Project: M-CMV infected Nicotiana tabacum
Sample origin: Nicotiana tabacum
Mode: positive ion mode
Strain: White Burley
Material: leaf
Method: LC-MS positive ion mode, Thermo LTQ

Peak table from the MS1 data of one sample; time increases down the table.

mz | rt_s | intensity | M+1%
619.5 | 32 | 3.5e4 | -
365.2 | 32 | 3.5e4 | -
494.5 | 32 | 3.4e4 | -
513.0 | 32 | 3.1e4 | -
296.7 | 32 | 3.1e4 | -
768.3 | 32 | 3.1e4 | -
761.6 | 32 | 3.0e4 | -
305.0 | 32 | 2.8e4 | -
433.3 | 32 | 2.8e4 | -
610.1 | 32 | 2.6e4 | -
724.8 | 32 | 2.5e4 | -
446.2 | 32 | 2.4e4 | -
773.5 | 32 | 2.4e4 | -
671.1 | 32 | 2.4e4 | -
266.7 | 32 | 2.3e4 | -
292.9 | 32 | 2.2e4 | 32
630.1 | 32 | 2.2e4 | -
766.8 | 32 | 2.1e4 | -
425.8 | 32 | 2.0e4 | -
487.9 | 32 | 2.0e4 | -
448.0 | 32 | 1.9e4 | -
759.0 | 32 | 1.8e4 | -
959.2 | 32 | 1.8e4 | -
778.5 | 32 | 1.8e4 | -
479.9 | 32 | 1.8e4 | -
717.7 | 32 | 1.5e4 | -
527.2 | 32 | 1.5e4 | -
481.1 | 32 | 1.2e4 | -
869.7 | 32 | 1.2e4 | -
142.2 | 33 | 3.8e4 | -
639.8 | 33 | 3.1e4 | -
707.5 | 33 | 3.0e4 | -
465.6 | 33 | 2.9e4 | -
376.6 | 33 | 2.7e4 | -
206.1 | 33 | 2.6e4 | -
624.0 | 33 | 2.6e4 | 54
426.4 | 33 | 2.6e4 | -
533.9 | 33 | 2.1e4 | -
723.6 | 33 | 2.1e4 | -
375.5 | 33 | 2.1e4 | -
642.8 | 33 | 2.1e4 | -
841.6 | 33 | 2.0e4 | -
427.2 | 33 | 2.0e4 | -
597.5 | 33 | 2.0e4 | -
857.8 | 33 | 1.9e4 | -
381.9 | 33 | 1.8e4 | -
398.6 | 33 | 1.5e4 | -
689.1 | 33 | 6.1e4 | -
177.0 | 33 | 6.0e4 | -
262.1 | 33 | 5.8e4 | -
160.1 | 33 | 5.4e4 | -
735.2 | 33 | 4.9e4 | -
445.0 | 33 | 4.5e4 | -
467.8 | 33 | 4.2e4 | -
470.8 | 33 | 4.2e4 | -
354.7 | 33 | 4.1e4 | -
365.6 | 33 | 4.1e4 | -
575.0 | 33 | 4.0e4 | -
432.8 | 33 | 4.0e4 | -
360.8 | 33 | 4.0e4 | -
475.9 | 33 | 3.8e4 | -
911.1 | 33 | 3.5e4 | -
706.1 | 33 | 3.5e4 | -
349.2 | 33 | 3.3e4 | -
531.2 | 33 | 3.3e4 | -
861.0 | 33 | 3.1e4 | -
635.0 | 33 | 3.0e4 | -
815.1 | 33 | 3.0e4 | -
530.1 | 33 | 2.8e4 | -
505.8 | 33 | 2.7e4 | -
654.3 | 33 | 2.7e4 | -
984.7 | 33 | 2.6e4 | -
390.5 | 33 | 2.5e4 | -
552.8 | 33 | 2.4e4 | -
719.7 | 33 | 2.4e4 | -
466.6 | 33 | 2.4e4 | -
382.7 | 33 | 2.4e4 | -
890.0 | 33 | 2.3e4 | -
626.2 | 33 | 2.3e4 | -
820.7 | 33 | 2.3e4 | -
846.4 | 33 | 2.3e4 | -
731.5 | 33 | 2.2e4 | -
650.0 | 33 | 2.2e4 | -
412.4 | 33 | 2.1e4 | -
495.0 | 33 | 2.1e4 | -
580.1 | 33 | 2.1e4 | -
563.6 | 33 | 2.0e4 | -
479.4 | 33 | 1.9e4 | -
192.0 | 33 | 1.8e4 | -
451.8 | 33 | 1.8e4 | -
509.7 | 33 | 1.6e4 | -
178.0 | 34 | 6.6e4 | -
604.9 | 34 | 5.1e4 | -
489.7 | 34 | 4.9e4 | -
461.4 | 34 | 4.7e4 | 49
196.9 | 34 | 4.5e4 | -
476.7 | 34 | 4.5e4 | 31
779.5 | 34 | 4.5e4 | -
746.6 | 34 | 4.4e4 | -
545.2 | 34 | 4.1e4 | -
